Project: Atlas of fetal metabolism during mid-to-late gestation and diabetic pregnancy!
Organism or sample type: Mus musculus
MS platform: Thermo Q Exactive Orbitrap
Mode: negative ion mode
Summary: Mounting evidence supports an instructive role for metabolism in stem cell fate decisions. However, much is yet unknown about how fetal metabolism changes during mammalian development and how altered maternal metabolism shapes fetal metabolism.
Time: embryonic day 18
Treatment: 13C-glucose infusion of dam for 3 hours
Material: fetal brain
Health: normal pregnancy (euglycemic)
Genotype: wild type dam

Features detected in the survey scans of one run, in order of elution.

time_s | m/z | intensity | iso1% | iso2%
95 | 509.2838 | 5.2e4 | - | -
95 | 763.5540 | 4.7e4 | - | -
95 | 243.1941 | 4.0e4 | - | -
95 | 220.1448 | 4.0e4 | - | -
98 | 276.2311 | 2.0e5 | - | -
98 | 355.1654 | 1.9e5 | - | -
98 | 341.2414 | 1.7e5 | - | -
98 | 326.2670 | 1.7e5 | - | -
98 | 227.2399 | 1.6e5 | - | -
98 | 340.2461 | 1.6e5 | - | -
98 | 265.1059 | 1.4e5 | - | -
98 | 227.2182 | 1.1e5 | - | -
98 | 341.2778 | 1.0e5 | - | -
98 | 269.1374 | 9.9e4 | - | -
98 | 322.2359 | 9.7e4 | - | -
98 | 524.2948 | 9.7e4 | - | -
98 | 244.1354 | 8.4e4 | - | -
98 | 412.1862 | 7.1e4 | - | -
98 | 240.0572 | 7.0e4 | - | -
98 | 716.5177 | 6.8e4 | - | -
98 | 223.0263 | 6.5e4 | - | -
98 | 182.8960 | 6.1e4 | - | -
98 | 307.2735 | 6.1e4 | - | -
98 | 270.2060 | 5.8e4 | - | -
98 | 255.1224 | 5.6e4 | - | -
98 | 357.1711 | 5.5e4 | - | -
98 | 213.1474 | 5.3e4 | - | -
98 | 199.1316 | 5.2e4 | - | -
98 | 268.2622 | 4.8e4 | - | -
98 | 255.1738 | 4.1e4 | - | -
101 | 280.2316 | 1.8e5 | - | -
101 | 280.2231 | 1.8e5 | - | -
101 | 198.1841 | 1.6e5 | - | -
101 | 385.1626 | 1.6e5 | - | -
101 | 308.2212 | 1.5e5 | - | -
101 | 281.2115 | 1.3e5 | - | -
101 | 401.1572 | 1.1e5 | - | -
101 | 253.1426 | 1.1e5 | - | -
101 | 599.3153 | 1.1e5 | 45 | -
101 | 211.1318 | 9.4e4 | - | -
101 | 169.1211 | 8.6e4 | - | -
101 | 278.2960 | 8.0e4 | - | -
101 | 464.3107 | 7.1e4 | - | -
101 | 619.2838 | 6.9e4 | - | -
101 | 462.2954 | 6.3e4 | - | -
101 | 252.2312 | 6.2e4 | - | -
101 | 210.1477 | 5.6e4 | - | -
101 | 183.1367 | 5.2e4 | - | -
101 | 163.0593 | 5.1e4 | - | -
101 | 184.9848 | 4.7e4 | - | -
101 | 298.2732 | 4.5e4 | - | -
101 | 85.1700 | 3.4e4 | - | -
104 | 155.1054 | 1.7e5 | - | -
104 | 436.2795 | 1.6e5 | - | -
104 | 500.2739 | 1.5e5 | - | -
104 | 280.1967 | 1.5e5 | - | -
104 | 280.3320 | 7.7e4 | - | -
104 | 326.2312 | 7.6e4 | - | -
104 | 571.2839 | 6.0e4 | - | -
104 | 628.3207 | 5.8e4 | - | -
104 | 166.0383 | 5.5e4 | - | -
104 | 201.1475 | 4.7e4 | - | -
104 | 254.2891 | 4.2e4 | - | -
104 | 306.2046 | 4.0e4 | - | -
104 | 223.1316 | 2.8e4 | - | -
107 | 328.2468 | 1.8e5 | - | -
107 | 148.9503 | 1.8e5 | - | -
107 | 141.0899 | 1.6e5 | - | -
107 | 580.3207 | 1.0e5 | - | -
107 | 187.1316 | 8.0e4 | - | -
107 | 185.1160 | 7.8e4 | - | -
107 | 604.3207 | 7.4e4 | - | -
107 | 243.1579 | 6.4e4 | - | -
107 | 435.2480 | 6.1e4 | - | -
107 | 343.1885 | 5.9e4 | - | -
107 | 99.0431 | 5.1e4 | - | -
111 | 528.2894 | 1.8e5 | 30 | -
111 | 171.1004 | 1.5e5 | - | -
111 | 409.2327 | 1.4e5 | - | -
111 | 242.1741 | 1.4e5 | - | -
111 | 182.9334 | 1.4e5 | - | -
111 | 465.1406 | 1.1e5 | - | -
111 | 257.1375 | 1.1e5 | - | -
111 | 243.1691 | 8.8e4 | - | -
111 | 227.1268 | 5.0e4 | - | -
111 | 89.0408 | 4.2e4 | - | -
111 | 259.1528 | 3.4e4 | - | -
113 | 173.1161 | 1.4e5 | - | -
113 | 514.2798 | 1.2e5 | - | -
113 | 182.9706 | 1.0e5 | - | -
113 | 145.0847 | 9.4e4 | - | -
113 | 313.1167 | 8.5e4 | - | -
113 | 145.1212 | 7.8e4 | - | -
113 | 345.2041 | 7.0e4 | - | -
113 | 213.1112 | 5.0e4 | - | -
113 | 177.0899 | 2.1e4 | - | -
116 | 182.9870 | 1.3e5 | - | -
116 | 229.1535 | 1.2e5 | - | -
116 | 127.0743 | 1.2e5 | - | -
116 | 182.9529 | 9.7e4 | - | -
